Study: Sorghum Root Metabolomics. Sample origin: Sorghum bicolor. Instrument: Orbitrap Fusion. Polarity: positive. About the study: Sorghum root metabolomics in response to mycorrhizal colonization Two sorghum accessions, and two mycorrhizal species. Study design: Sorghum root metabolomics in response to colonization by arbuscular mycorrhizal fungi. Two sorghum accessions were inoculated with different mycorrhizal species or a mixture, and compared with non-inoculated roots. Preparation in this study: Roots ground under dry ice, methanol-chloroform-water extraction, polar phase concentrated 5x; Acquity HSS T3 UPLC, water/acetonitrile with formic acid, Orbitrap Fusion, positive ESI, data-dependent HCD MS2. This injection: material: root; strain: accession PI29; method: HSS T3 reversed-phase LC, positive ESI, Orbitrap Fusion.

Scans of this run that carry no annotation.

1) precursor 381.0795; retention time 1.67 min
90.9473 6
133.8876 5
208.9721 20
210.9703 43
212.8507 100
222.9876 14
250.8076 9

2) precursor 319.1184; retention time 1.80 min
104.1064 36
136.0613 19
184.0635 100

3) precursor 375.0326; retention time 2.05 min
86.0961 5
127.0385 12
175.0383 5
211.0749 10
223.0747 6
236.0463 7
239.0704 7
240.0776 20
251.0696 16
253.0487 5
268.0721 22
279.0648 11
283.0959 70
285.0747 10
299.0908 100
311.0907 44
315.0863 5
329.1014 24

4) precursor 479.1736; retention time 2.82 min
112.9064 2
147.0429 3
247.2485 3
299.3413 3
345.3080 2
347.1304 11
423.8553 3
479.1730 100

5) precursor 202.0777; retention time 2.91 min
86.0964 5
130.0646 86
157.0755 100
185.0703 7

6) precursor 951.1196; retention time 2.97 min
202.1070 3
344.0648 5
362.0763 21
403.0915 9
456.1183 7
474.1291 21
492.0559 4
492.1389 100

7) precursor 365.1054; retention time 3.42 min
84.0648 3
105.0650 3
154.8138 4
178.0494 39
184.8098 3
206.0444 100
252.1322 4

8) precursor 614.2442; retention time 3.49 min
120.0800 100
122.0840 4
166.0855 83
173.4966 16
173.5204 19
207.3858 5
210.3474 4

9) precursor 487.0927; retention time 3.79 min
81.8936 22
179.0338 29
253.0201 39
266.9973 100
279.0342 33
290.9966 46
295.0288 53
307.0275 25
309.0448 53
337.0395 49
339.0160 33
400.8619 28

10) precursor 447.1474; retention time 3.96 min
86.0959 2
285.0748 5
315.1041 12
406.0437 2
447.1464 100

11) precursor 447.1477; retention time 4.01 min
86.0964 4
285.0748 14
315.1043 12
388.9950 4
447.1464 100

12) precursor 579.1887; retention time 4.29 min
141.9438 3
255.0650 19
329.7863 4
447.1473 8
483.8030 4
579.1893 100

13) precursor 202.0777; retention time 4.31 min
86.0959 100
102.0295 5
132.1012 14
202.0772 5

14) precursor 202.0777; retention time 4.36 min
86.0959 100
132.1012 11
132.9341 3

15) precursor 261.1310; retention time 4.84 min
82.1158 5
87.0069 5
89.9942 4
94.9992 5
135.8337 5
261.1303 100

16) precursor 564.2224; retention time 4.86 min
84.0533 3
133.0965 5
160.0056 3
196.1545 3
198.0216 100
244.0994 4
252.0692 14
270.0794 46
338.0012 4
384.1585 7
402.1712 8
462.8176 3
523.2701 4

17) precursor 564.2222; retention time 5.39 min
198.0212 100
214.1820 7
252.0686 11
270.0787 50
297.9839 6
402.1674 6
432.8856 6

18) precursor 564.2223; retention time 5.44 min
115.0861 5
116.0705 3
133.0966 5
160.0054 4
198.0215 100
244.0996 3
252.0687 14
270.0792 47
384.1584 6
402.1703 5

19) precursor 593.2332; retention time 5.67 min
121.1292 3
123.8669 3
134.8233 3
146.0595 12
155.0698 7
176.8908 3
181.0505 4
188.0703 100
205.0970 9
227.0913 16
255.3102 3
269.0806 8
490.2864 3
521.7087 3

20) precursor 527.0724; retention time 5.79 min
123.0433 14
188.0697 16
198.1367 5
271.9970 8
275.9921 100
277.0005 11
290.0087 10
311.9933 6
349.0230 6
378.0236 20

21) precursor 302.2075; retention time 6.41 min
86.0959 100
106.1682 4
111.7456 4
173.4965 13
173.5153 40
199.1807 6
240.3435 5

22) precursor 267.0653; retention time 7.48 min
157.0648 4
213.0558 11
239.0711 22
267.0663 100

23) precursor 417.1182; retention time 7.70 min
86.0959 11
120.0809 4
255.0648 100
285.0749 17

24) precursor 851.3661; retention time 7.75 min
119.0179 3
173.1317 5
191.1431 5
203.0313 6
203.0523 100
239.0087 3
346.9900 3
393.1892 37
437.1793 40
492.8508 3
791.8185 4

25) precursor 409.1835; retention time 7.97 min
131.0031 7
138.0096 5
215.7708 7
409.1828 100

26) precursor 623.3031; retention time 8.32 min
90.9628 5
125.0926 5
126.8548 6
137.0232 5
159.0745 6
183.0758 28
201.0856 17
226.1179 19
230.1119 7
244.1276 7
254.1127 98
272.1233 100
299.0914 32
331.0226 7
332.0302 16
343.1602 14

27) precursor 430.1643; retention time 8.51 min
98.0595 7
160.0058 36
180.0106 3
182.0264 5
198.0214 100
198.0433 2
210.0211 2
214.0526 6
252.0688 11
270.0789 4

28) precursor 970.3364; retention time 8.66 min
162.1797 3
248.0373 5
268.0649 4
315.0341 4
316.0040 8
331.0280 100
331.0699 5
333.0428 9
357.0436 22
359.0561 6
374.0705 6
375.0546 22
383.0464 4
403.0503 6
420.0762 94

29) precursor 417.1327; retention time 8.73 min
136.0672 3
159.1630 2
160.0058 38
167.0698 17
173.0591 3
180.0111 4
181.0499 4
182.0264 4
188.8192 2
198.0217 100
198.0430 4
210.0217 3
214.0532 8
236.9200 3
252.0687 7
255.0653 45
270.0792 4
285.0762 7

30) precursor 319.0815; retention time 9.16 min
84.2770 4
90.6424 4
153.0177 100
173.4966 15
173.5156 40
238.2608 4
